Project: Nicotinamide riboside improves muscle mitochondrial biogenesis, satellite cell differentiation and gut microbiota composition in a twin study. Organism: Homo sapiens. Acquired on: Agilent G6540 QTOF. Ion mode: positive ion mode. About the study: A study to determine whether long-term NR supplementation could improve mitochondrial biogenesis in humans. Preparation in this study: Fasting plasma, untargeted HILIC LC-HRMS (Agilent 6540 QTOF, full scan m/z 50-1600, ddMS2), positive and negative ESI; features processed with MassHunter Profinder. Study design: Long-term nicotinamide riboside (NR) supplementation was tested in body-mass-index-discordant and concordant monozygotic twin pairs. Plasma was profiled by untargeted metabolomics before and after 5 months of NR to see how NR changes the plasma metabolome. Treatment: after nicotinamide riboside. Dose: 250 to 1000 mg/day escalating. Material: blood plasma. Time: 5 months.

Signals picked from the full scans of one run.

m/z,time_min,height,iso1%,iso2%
152.947,9.85,5.0e2,-,-
413.265,9.86,4.6e2,-,-
196.126,9.86,4.4e2,-,-
229.199,9.88,5.7e2,-,-
182.137,9.89,4.8e2,-,-
239.080,9.89,4.6e2,-,-
325.201,9.90,5.2e2,-,-
183.110,9.90,4.9e2,-,-
256.175,9.90,4.4e2,-,-
212.144,9.91,5.8e2,-,-
142.099,9.91,4.3e2,-,-
556.441,9.91,3.8e2,-,-
408.365,9.92,6.5e2,-,-
172.956,9.92,5.5e2,-,-
227.172,9.93,5.2e2,-,-
336.321,9.93,4.6e2,-,-
234.955,9.93,4.1e2,-,-
310.309,9.94,6.5e2,-,-
369.383,9.96,5.4e2,-,-
395.356,9.96,4.5e2,-,-
223.155,9.98,9.0e2,-,-
364.342,9.98,4.6e2,-,-
336.325,9.99,6.3e2,-,-
179.127,9.99,4.9e2,-,-
229.201,9.99,4.5e2,-,-
133.078,9.99,3.9e2,-,-
235.003,9.99,3.9e2,-,-
382.379,10.00,9.8e2,-,-
237.233,10.00,5.0e2,-,-
281.193,10.00,4.5e2,-,-
419.316,10.00,4.4e2,-,-
614.484,10.00,4.3e2,-,-
161.073,10.00,3.9e2,-,-
199.131,10.01,8.1e2,-,-
350.326,10.01,6.4e2,-,-
428.339,10.01,5.3e2,-,-
325.201,10.02,6.4e2,-,-
242.221,10.03,4.2e2,-,-
422.325,10.04,3.9e2,-,-
676.678,10.04,3.8e2,-,-
295.212,10.06,6.4e2,-,-
243.287,10.06,5.2e2,-,-
177.958,10.06,5.0e2,-,-
395.166,10.06,3.7e2,-,-
312.362,10.07,7.0e2,-,-
203.062,10.07,5.4e2,-,-
139.051,10.07,5.3e2,-,-
340.352,10.08,5.1e2,-,-
565.565,10.08,4.2e2,-,-
142.097,10.09,8.8e2,-,-
229.199,10.09,5.1e2,-,-
924.016,10.09,4.6e2,-,-
157.169,10.09,3.9e2,-,-
112.040,10.10,7.0e2,-,-
143.118,10.10,6.8e2,-,-
123.084,10.10,6.2e2,-,-
114.065,10.10,3.9e2,-,-
182.985,10.11,1.4e3,-,-
394.165,10.11,1.3e3,-,-
196.151,10.11,5.3e2,-,-
125.070,10.11,4.6e2,-,-
223.989,10.11,4.1e2,-,-
394.163,10.12,1.1e3,-,-
199.132,10.12,7.6e2,-,-
128.081,10.12,4.2e2,-,-
155.080,10.12,3.7e2,-,-
141.959,10.13,1.1e3,-,-
309.229,10.14,5.2e2,-,-
235.000,10.14,4.6e2,-,-
380.337,10.14,4.3e2,-,-
424.364,10.15,4.6e2,-,-
540.446,10.15,4.2e2,-,-
211.086,10.16,5.4e2,-,-
358.368,10.17,3.7e2,-,-
223.115,10.19,4.2e2,-,-
199.136,10.21,5.0e2,-,-
272.232,10.22,3.7e2,-,-
225.133,10.23,5.5e2,-,-
129.102,10.24,9.0e2,-,-
468.387,10.24,4.9e2,-,-
218.983,10.25,3.8e2,-,-
227.174,10.26,4.7e2,-,-
114.065,10.26,4.7e2,-,-
322.282,10.26,4.3e2,-,-
197.129,10.26,4.2e2,-,-
384.344,10.27,5.6e2,-,-
226.158,10.27,4.3e2,-,-
565.564,10.28,3.9e2,-,-
152.118,10.29,1.2e3,-,-
336.325,10.29,5.8e2,-,-
614.483,10.29,4.8e2,-,-
273.254,10.29,4.1e2,-,-
393.292,10.30,4.2e2,-,-
496.419,10.31,4.9e2,-,-
222.113,10.33,1.0e3,-,-
208.134,10.33,8.1e2,-,-
316.322,10.33,4.8e2,-,-
193.930,10.34,4.8e2,-,-
90.935,10.34,4.7e2,-,-
182.137,10.34,4.7e2,-,-
